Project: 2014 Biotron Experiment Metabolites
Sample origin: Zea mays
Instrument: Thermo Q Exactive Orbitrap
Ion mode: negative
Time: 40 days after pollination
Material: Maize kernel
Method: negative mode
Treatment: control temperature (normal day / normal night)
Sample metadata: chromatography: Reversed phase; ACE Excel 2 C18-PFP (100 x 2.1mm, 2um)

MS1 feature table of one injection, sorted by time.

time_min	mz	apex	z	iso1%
0.75	342.1122	6.5e4	-	-
0.75	300.8897	5.6e4	-	-
0.75	288.9400	5.4e4	-	-
0.75	330.7934	4.6e4	-	-
0.75	255.9454	4.0e4	-	-
0.75	134.0472	3.7e4	-	-
0.75	260.8506	3.6e4	-	-
0.75	161.9937	2.8e4	-	-
0.76	253.9474	2.9e5	-	-
0.76	173.1042	2.8e5	-	-
0.76	206.9759	2.8e5	-	-
0.76	306.8352	2.6e5	-	-
0.76	189.0046	2.1e5	-	-
0.76	461.0470	1.8e5	-	-
0.76	301.0555	1.4e5	-	-
0.76	238.0932	1.2e5	-	-
0.76	308.8319	1.2e5	-	-
0.76	473.1617	1.2e5	-	-
0.76	340.9109	1.1e5	-	-
0.76	168.0776	9.4e4	-	-
0.76	379.8512	8.0e4	-	-
0.76	234.9002	7.6e4	-	-
0.76	327.8803	7.1e4	-	-
0.76	402.9116	5.8e4	-	-
0.76	442.7683	5.6e4	-	-
0.76	389.8794	5.2e4	-	-
0.76	317.8508	4.5e4	-	-
0.76	248.8288	4.3e4	-	-
0.76	322.8507	3.8e4	-	-
0.76	268.7931	3.1e4	-	-
0.76	268.8787	3.1e4	-	-
0.77	284.0987	2.8e5	-	-
0.77	148.0616	2.2e5	-	-
0.77	134.9432	2.0e5	-	-
0.77	244.8345	1.9e5	-	-
0.77	330.8792	1.9e5	-	-
0.77	80.9743	1.9e5	-	-
0.77	305.9184	1.8e5	-	-
0.77	368.8352	1.7e5	-	-
0.77	162.0407	1.7e5	-	-
0.77	167.0227	1.7e5	-	-
0.77	246.8315	1.4e5	-	-
0.77	341.8949	1.2e5	-	-
0.77	302.0389	1.1e5	-	-
0.77	380.7674	8.9e4	-	-
0.77	513.0183	8.5e4	-	-
0.77	251.0051	8.4e4	-	-
0.77	178.0719	8.3e4	-	-
0.77	382.7643	7.2e4	-	-
0.77	191.0019	7.2e4	-	-
0.77	343.8926	7.0e4	-	-
0.77	352.8610	6.6e4	-	-
0.77	271.1036	6.5e4	-	-
0.77	169.0197	6.0e4	-	-
0.77	228.8603	6.0e4	-	-
0.77	320.7644	5.7e4	-	-
0.77	306.8251	5.3e4	-	-
0.77	95.0247	4.9e4	-	-
0.77	278.9116	4.9e4	-	-
0.77	352.8720	4.8e4	-	-
0.77	575.0200	4.6e4	-	-
0.77	209.0810	4.5e4	-	-
0.77	318.7672	4.5e4	-	-
0.77	144.0302	3.9e4	-	-
0.77	414.8433	3.6e4	-	-
0.77	234.9074	3.0e4	-	-
0.77	303.0235	2.6e5	-	-
0.77	243.9186	2.4e5	-	-
0.77	207.9596	2.1e5	-	-
0.77	403.8956	1.5e5	-	-
0.77	267.9536	1.5e5	-	-
0.77	286.1145	1.3e5	-	-
0.77	474.1469	1.2e5	-	-
0.77	227.9447	1.1e5	-	-
0.77	133.0273	1.1e5	-	-
0.77	365.9399	1.0e5	-	-
0.77	356.9994	9.8e4	-	-
0.77	493.0039	9.7e4	-	-
0.77	172.8896	9.3e4	-	-
0.77	82.9714	8.8e4	-	-
0.77	451.0172	8.4e4	-	-
0.77	94.9247	8.4e4	-	-
0.77	112.8959	8.4e4	-	-
0.77	162.8389	8.0e4	-	-
0.77	287.0498	7.6e4	-	-
0.77	401.1413	7.6e4	-	-
0.77	358.0733	6.6e4	-	-
0.77	387.9209	5.7e4	-	-
0.77	191.9862	5.3e4	-	-
0.77	292.9229	4.9e4	-	-
0.77	126.0197	4.6e4	-	-
0.77	363.8772	4.5e4	-	-
0.77	319.8484	4.4e4	-	-
0.77	432.1075	3.8e4	-	-
0.77	349.0539	3.7e4	-	-
0.77	312.0252	3.4e4	-	-
0.77	229.9418	3.1e4	-	-
0.78	189.9888	2.6e5	-	-
0.78	115.0035	2.6e5	-	-
0.78	142.9749	2.2e5	-	-
0.78	215.9914	2.2e5	-	-
0.78	279.0658	1.8e5	-	-
0.78	88.0399	1.6e5	-	-
0.78	134.8649	1.5e5	-	-
0.78	156.9252	1.5e5	-	-
0.78	92.9275	1.4e5	-	-
0.78	245.9155	1.3e5	-	-
0.78	289.9445	1.0e5	-	-
0.78	290.8607	1.0e5	-	-
0.78	360.8532	9.3e4	-	-
0.78	431.0022	7.3e4	-	-
0.78	453.0156	7.3e4	-	-
0.78	150.9469	6.9e4	-	-
0.78	222.9412	6.9e4	-	-
0.78	298.8531	6.8e4	-	-
0.78	394.9551	6.7e4	-	-
0.78	210.9496	6.6e4	-	-
0.78	160.8417	6.4e4	-	-
0.78	332.9545	6.3e4	-	-
0.78	330.8695	6.2e4	-	-
0.78	334.0621	5.8e4	-	-
0.78	148.9435	5.7e4	-	-
0.78	169.9860	5.6e4	-	-
0.78	98.9735	5.6e4	-	-
0.78	182.8342	5.4e4	-	-
0.78	307.0800	5.3e4	-	-
0.78	340.9794	5.1e4	-	-
0.78	364.7932	4.8e4	-	-
0.78	74.0241	4.8e4	-	-
0.78	399.0541	4.7e4	-	-
0.78	389.0252	4.5e4	-	-
0.78	311.9060	4.2e4	-	-
0.78	477.0290	4.0e4	-	-
0.78	305.9093	3.9e4	-	-
0.78	282.8789	3.6e4	-	-
0.78	374.1304	3.2e4	-	-
0.78	247.0589	3.0e5	-	-
0.78	132.8677	2.9e5	-	-
0.78	71.0131	2.7e5	-	-
0.78	367.0647	2.1e5	-	-
0.78	455.0477	1.9e5	-	-
0.78	244.0074	1.6e5	-	-
0.78	148.9495	1.5e5	-	-
0.78	164.9272	1.4e5	-	-
0.78	229.0116	1.2e5	-	-
0.78	417.0930	1.1e5	-	-
0.78	301.1038	9.5e4	-	-
0.78	402.1248	8.4e4	-	-
0.78	249.0563	8.4e4	-	-
0.78	208.9622	8.1e4	-	-
0.78	213.0171	6.2e4	-	-
0.78	134.9254	6.1e4	-	-
0.78	312.0931	6.0e4	-	-
0.78	368.8251	5.8e4	-	-
0.78	314.9057	5.7e4	-	-
0.78	137.0355	5.0e4	-	-
0.78	230.8577	5.0e4	-	-
0.78	339.0694	4.9e4	-	-
0.78	280.9942	4.8e4	-	-
0.78	395.9140	4.6e4	-	-
0.78	213.0490	3.9e4	-	-
0.78	352.8516	3.3e4	-	-
0.79	300.1300	2.6e5	-	-
0.79	295.0642	2.2e5	-	-
0.79	211.0821	2.2e5	-	-
0.79	359.0831	1.8e5	-	-
0.79	200.0175	1.7e5	-	-
0.79	325.1251	1.7e5	-	-
0.79	104.9536	1.6e5	-	-
0.79	168.0429	1.5e5	-	-
0.79	421.0752	1.2e5	-	-
0.79	291.0485	9.8e4	-	-
0.79	412.9648	9.7e4	-	-
0.79	154.9185	9.4e4	-	-
0.79	98.9555	9.2e4	-	-
0.79	283.0671	9.2e4	-	-
0.79	266.9685	9.0e4	-	-
0.79	280.0354	8.4e4	-	-
0.79	218.9941	7.9e4	-	-
0.79	457.1364	7.7e4	-	-
0.79	136.8630	7.3e4	-	-
0.79	246.9180	7.0e4	-	-
0.79	350.9653	6.2e4	-	-
0.79	243.0386	5.7e4	-	-
0.79	447.0657	5.5e4	-	-
0.79	429.1411	5.3e4	-	-
0.79	200.0049	5.1e4	-	-
0.79	322.8974	4.8e4	-	-
0.79	417.0803	4.7e4	-	-
0.79	380.9753	4.7e4	-	-
0.79	331.0879	4.3e4	-	-
0.79	127.0513	3.9e4	-	-
0.79	371.1355	2.8e5	-	-
0.79	271.0666	2.2e5	-	-
0.79	146.9466	2.1e5	-	-
0.79	237.9730	1.3e5	-	-
0.79	341.0960	1.2e5	-	-
0.79	152.9957	1.1e5	-	-
0.79	317.0543	1.1e5	-	-
0.79	168.9812	1.0e5	-	-
0.79	303.1199	1.0e5	-	-
0.79	370.1397	7.8e4	-	-
0.79	327.1408	7.6e4	-	-
0.79	162.9824	7.6e4	-	-
0.79	186.0520	7.4e4	-	-
0.79	360.9945	7.3e4	-	-
0.79	186.9181	7.2e4	-	-
0.79	156.9626	7.2e4	-	-
0.79	196.9207	6.7e4	-	-
0.79	337.0544	6.1e4	-	-
0.79	186.0381	5.4e4	-	-
0.79	320.9186	5.2e4	-	-
0.79	537.1334	5.1e4	-	-
0.79	427.1262	5.1e4	-	-
0.79	298.9940	4.9e4	-	-
0.79	321.9346	4.8e4	-	-
0.80	278.0563	1.6e5	-	-
0.80	309.0225	1.3e5	-	-
0.80	383.1002	1.1e5	-	-
0.80	116.9284	1.0e5	-	-
0.80	202.0123	9.9e4	-	-
0.80	255.0719	9.1e4	-	-
0.80	323.0021	7.8e4	-	-
0.80	133.0142	7.3e4	-	-
0.80	279.0119	6.8e4	-	-
0.80	328.9681	5.7e4	-	-
0.80	85.0290	5.2e4	-	-
0.80	329.0726	4.6e4	-	-
0.80	134.9906	4.4e4	-	-
0.80	141.0306	4.3e4	-	-
0.80	178.0483	4.0e4	-	-
0.80	283.0299	3.8e4	-	-
0.80	344.8794	3.8e4	-	-
0.80	276.0407	1.2e5	-	-
0.80	275.1245	1.1e5	-	-
0.80	300.0488	8.8e4	-	-
0.80	132.9950	8.7e4	-	-
0.80	397.1154	6.5e4	-	-
0.80	330.9836	5.9e4	-	-
0.80	344.9630	5.4e4	-	-
0.80	166.9241	5.1e4	-	-
0.80	353.0489	4.8e4	-	-
0.80	243.0269	4.5e4	-	-
0.80	329.0042	4.4e4	-	-
0.81	187.0375	2.3e5	-	-
0.81	353.0889	2.0e5	-	-
0.81	317.0390	1.7e5	-	-
0.81	242.0518	1.4e5	-	-
0.81	281.9693	1.3e5	-	-
0.81	303.9601	1.2e5	-	-
0.81	205.0520	1.2e5	-	-
0.81	176.0562	9.9e4	-	-
0.81	259.9313	9.7e4	-	-
0.81	189.0349	9.4e4	-	-
0.81	147.0431	9.2e4	-	-
0.81	265.9953	7.5e4	-	-
0.81	328.1248	7.5e4	-	-
0.81	355.1047	6.9e4	-	-
0.81	167.0560	6.7e4	-	-
0.81	416.1409	6.7e4	-	-
0.81	335.0384	5.2e4	-	-
0.81	134.9161	5.0e4	-	-
0.81	144.9917	4.9e4	-	-
0.81	273.9972	3.1e5	-	-
0.81	257.9339	2.2e5	-	-
0.81	339.1103	2.1e5	-	-
0.81	204.0040	2.1e5	-	-
0.81	331.0549	1.9e5	-	-
0.81	326.1093	1.9e5	-	-
0.81	266.0045	1.8e5	-	-
0.81	168.0275	1.6e5	-	-
0.81	258.0231	1.6e5	-	-
0.81	102.0558	1.5e5	-	-
0.81	221.9751	1.4e5	-	-
0.81	241.9605	1.3e5	-	-
0.81	319.9339	1.2e5	-	-
0.81	125.0245	1.1e5	-	-
0.81	250.0929	1.0e5	-	-
0.81	308.1038	9.6e4	-	-
0.81	315.0807	9.5e4	-	-
0.81	246.9861	8.3e4	-	-
0.81	229.9981	7.5e4	-	-
0.81	214.0205	7.5e4	-	-
0.81	269.9610	7.4e4	-	-
0.81	273.0381	6.5e4	-	-
0.81	353.0371	6.5e4	-	-
0.81	372.9938	6.5e4	-	-
0.81	206.0016	6.3e4	-	-
0.81	338.1133	5.8e4	-	-
0.81	295.9791	5.6e4	-	-
0.81	301.0651	5.2e4	-	-
0.81	345.1026	4.8e4	-	-
0.81	137.0061	4.8e4	-	-
0.81	319.9245	4.5e4	-	-
0.81	313.9590	4.5e4	-	-
0.81	263.0171	4.2e4	-	-
0.81	249.0422	4.2e4	-	-
0.81	261.0225	4.2e4	-	-
0.81	178.9726	3.8e4	-	-
0.82	197.0663	2.9e5	-	-
0.82	162.0770	2.7e5	-	-
0.82	403.1477	2.4e5	-	-
0.82	120.0124	1.8e5	-	-
0.82	354.0618	1.6e5	-	-
0.82	184.0015	1.5e5	-	-
0.82	337.0941	1.4e5	-	-
0.82	300.0755	1.2e5	-	-
0.82	171.0412	1.1e5	-	-
0.82	321.0220	9.9e4	-	-
0.82	335.9507	9.3e4	-	-
0.82	311.9530	9.0e4	-	-
0.82	351.9244	6.6e4	-	-
0.82	233.0276	6.2e4	-	-
0.82	115.0400	6.0e4	-	-
0.82	327.0567	5.2e4	-	-
0.82	316.0547	5.2e4	-	-
0.82	388.1481	5.0e4	-	-
0.82	325.9211	4.9e4	-	-
0.82	141.0194	4.9e4	-	-
0.82	305.0489	4.5e4	-	-
0.82	307.1146	4.5e4	-	-
0.82	438.0340	4.4e4	-	-
0.82	354.9946	3.8e4	-	-
0.82	242.9389	3.7e4	-	-
0.83	386.0617	2.8e5	-	-
0.83	132.0413	1.9e5	-	-
0.83	370.0883	1.4e5	-	-
0.83	310.0776	9.5e4	-	-
0.83	189.0516	9.4e4	-	-
0.83	271.0489	8.1e4	-	-
0.83	470.0239	6.3e4	-	-
0.83	376.0332	6.2e4	-	-
0.83	495.1113	6.2e4	-	-
0.83	454.0491	4.9e4	-	-
0.83	263.0383	4.7e4	-	-
0.83	319.9760	4.0e4	-	-
0.83	360.0589	3.9e4	-	-
0.83	294.8664	3.9e4	-	-
0.83	336.0983	3.7e4	-	-
0.83	116.9829	2.8e5	-	-
0.83	334.0751	2.2e5	-	-
0.83	174.0882	6.4e4	-	-
0.83	280.1035	6.3e4	-	-
0.83	339.1400	6.2e4	-	-
0.83	249.0012	5.7e4	-	-
0.83	328.9159	5.7e4	-	-
0.83	408.1320	5.2e4	-	-
0.83	352.1361	4.9e4	-	-
0.83	118.9926	4.8e4	-	-
0.83	197.0218	4.7e4	-	-
0.83	134.0472	3.5e4	-	-
0.83	208.0542	3.2e4	-	-
0.84	185.0219	2.7e5	-	-
0.84	268.0860	1.3e5	-	-
0.84	236.0152	7.3e4	-	-
0.84	188.9126	4.8e4	-	-
0.84	278.8926	4.5e4	-	-
0.84	158.0458	3.9e4	-	-
0.84	264.8832	3.4e4	-	-
0.84	180.9732	2.4e5	-	-
0.84	190.9282	1.9e5	-	-
0.84	198.9360	1.8e5	-	-
0.84	164.9473	1.4e5	-	-
0.84	279.0892	1.1e5	-	-
0.84	238.8907	9.1e4	-	-
0.84	264.9343	8.8e4	-	-
0.84	172.9370	7.9e4	-	-
0.84	261.0018	6.9e4	-	-
0.84	144.0667	6.0e4	-	-
0.84	146.9609	5.7e4	-	-
0.84	218.9460	5.3e4	-	-
0.84	242.9434	4.8e4	-	-
0.84	315.0934	3.6e4	-	-
0.85	166.9750	3.0e5	-	-
0.85	154.9743	1.9e5	-	-
0.85	110.9697	1.7e5	-	-
0.85	312.1295	1.3e5	-	-
0.85	281.0877	9.6e4	-	-
0.85	539.0640	2.7e5	-	-
0.85	445.0730	2.5e5	-	-
0.85	308.0983	2.1e5	-	-
0.85	463.0450	2.1e5	-	-
0.85	415.1455	1.8e5	-	-
0.85	644.2167	1.7e5	-	-
0.85	523.0485	1.6e5	-	-
0.85	505.1403	1.5e5	-	-
0.85	507.0732	1.5e5	-	-
0.85	515.0647	1.2e5	-	-
0.85	347.0741	1.1e5	-	-
0.85	526.1184	9.4e4	-	-
0.85	349.0902	6.4e4	-	-
0.86	537.1663	2.6e5	-	-
0.86	499.1519	2.4e5	-	-
0.86	446.1513	2.0e5	-	-
0.86	182.0459	1.9e5	-	-
0.86	535.1525	1.8e5	-	-
0.86	529.2368	1.8e5	-	-
0.86	650.2135	1.6e5	-	-
0.86	460.1667	1.5e5	-	-
0.86	563.1456	1.3e5	-	-
